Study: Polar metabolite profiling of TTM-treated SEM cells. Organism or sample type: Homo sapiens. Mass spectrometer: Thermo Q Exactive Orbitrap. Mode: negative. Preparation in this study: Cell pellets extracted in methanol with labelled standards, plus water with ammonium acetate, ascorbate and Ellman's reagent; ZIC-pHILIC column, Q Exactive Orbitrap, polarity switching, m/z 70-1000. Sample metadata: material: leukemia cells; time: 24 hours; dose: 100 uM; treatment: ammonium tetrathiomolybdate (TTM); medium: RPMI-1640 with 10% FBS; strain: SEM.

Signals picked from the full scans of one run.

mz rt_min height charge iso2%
166.054 0.39 2.5e6 - -
116.928 0.69 2.4e6 - -
117.928 0.71 2.9e5 - -
166.054 0.81 2.6e6 - -
166.054 0.95 2.5e6 - -
106.041 1.15 4.1e5 - -
166.054 1.19 2.7e6 - -
350.860 1.28 2.7e5 - -
272.883 1.30 2.9e6 - -
195.905 1.30 1.2e6 1 -
273.882 1.30 5.9e5 - -
192.911 1.30 3.8e5 - -
196.903 1.30 2.7e5 - -
170.997 1.31 3.0e5 - -
274.880 1.31 2.6e5 - -
910.555 1.33 2.3e5 - -
821.533 1.33 2.0e5 - -
836.546 1.35 7.0e5 1 -
887.566 1.37 2.8e6 1 21
788.548 1.37 2.7e6 1 -
883.537 1.37 1.3e6 1 -
834.530 1.37 9.7e5 1 -
773.536 1.37 9.4e5 - -
775.551 1.37 6.9e5 - -
760.517 1.37 6.7e5 1 -
746.512 1.37 5.6e5 - -
819.519 1.37 5.5e5 - -
911.567 1.37 4.7e5 1 -
812.546 1.37 4.5e5 1 -
745.504 1.37 3.9e5 - -
771.521 1.37 3.7e5 1 -
393.768 1.37 2.2e5 - -
484.305 1.39 2.4e6 1 4
599.500 1.39 1.3e6 1 -
748.531 1.39 1.3e6 - -
284.259 1.39 1.3e6 1 -
766.543 1.39 1.2e6 1 -
861.553 1.39 1.2e6 1 -
863.568 1.39 1.1e6 1 14
626.272 1.39 1.1e6 1 -
774.544 1.39 8.1e5 - -
786.532 1.39 7.8e5 1 -
534.300 1.39 7.7e5 1 -
328.285 1.39 7.4e5 1 -
282.280 1.39 6.2e5 1 -
776.559 1.39 6.0e5 - -
810.531 1.39 5.6e5 1 -
865.506 1.39 4.8e5 1 -
223.028 1.39 4.0e5 - -
909.552 1.39 3.7e5 - -
534.488 1.39 3.3e5 1 -
720.498 1.39 3.2e5 - -
717.300 1.39 2.6e5 - -
814.561 1.39 2.5e5 1 -
859.537 1.39 2.4e5 1 -
72.703 1.39 2.3e5 - -
857.521 1.39 2.2e5 - -
867.561 1.39 1.9e5 - -
536.503 1.41 2.0e6 1 8
312.290 1.41 1.8e6 1 -
434.308 1.41 8.8e5 1 -
747.518 1.41 7.5e5 - -
473.281 1.41 6.9e5 - -
313.078 1.41 4.9e5 - -
477.288 1.41 4.7e5 - -
802.562 1.41 3.4e5 1 -
367.358 1.41 3.4e5 - -
456.273 1.41 3.3e5 - -
697.293 1.41 3.2e5 - -
753.566 1.41 2.5e5 - -
646.615 1.41 2.2e5 - -
893.576 1.41 2.1e5 - -
833.519 1.41 2.0e5 - -
597.484 1.41 2.0e5 - -
821.576 1.43 2.0e6 1 -
339.199 1.43 1.1e6 - -
722.514 1.43 1.1e6 1 29
764.526 1.43 8.4e5 1 -
871.592 1.43 5.2e5 - -
894.587 1.43 4.2e5 1 -
668.282 1.43 2.1e5 - -
750.548 1.45 1.7e6 1 -
793.545 1.45 9.1e5 - -
844.574 1.45 8.2e5 - -
143.915 1.45 6.3e5 - -
866.557 1.45 4.3e5 - -
716.525 1.45 4.1e5 - -
778.563 1.45 3.9e5 - -
134.894 1.45 2.7e5 - -
791.545 1.45 2.4e5 - -
818.557 1.47 1.9e6 1 -
961.514 1.47 2.5e5 - -
303.232 1.47 2.3e5 - -
251.165 1.49 1.6e6 1 -
298.942 1.49 8.5e5 - -
892.572 1.49 4.4e5 - -
313.238 1.49 4.2e5 - -
699.496 1.49 3.1e5 - -
826.562 1.49 2.4e5 - -
673.483 1.49 2.3e5 - -
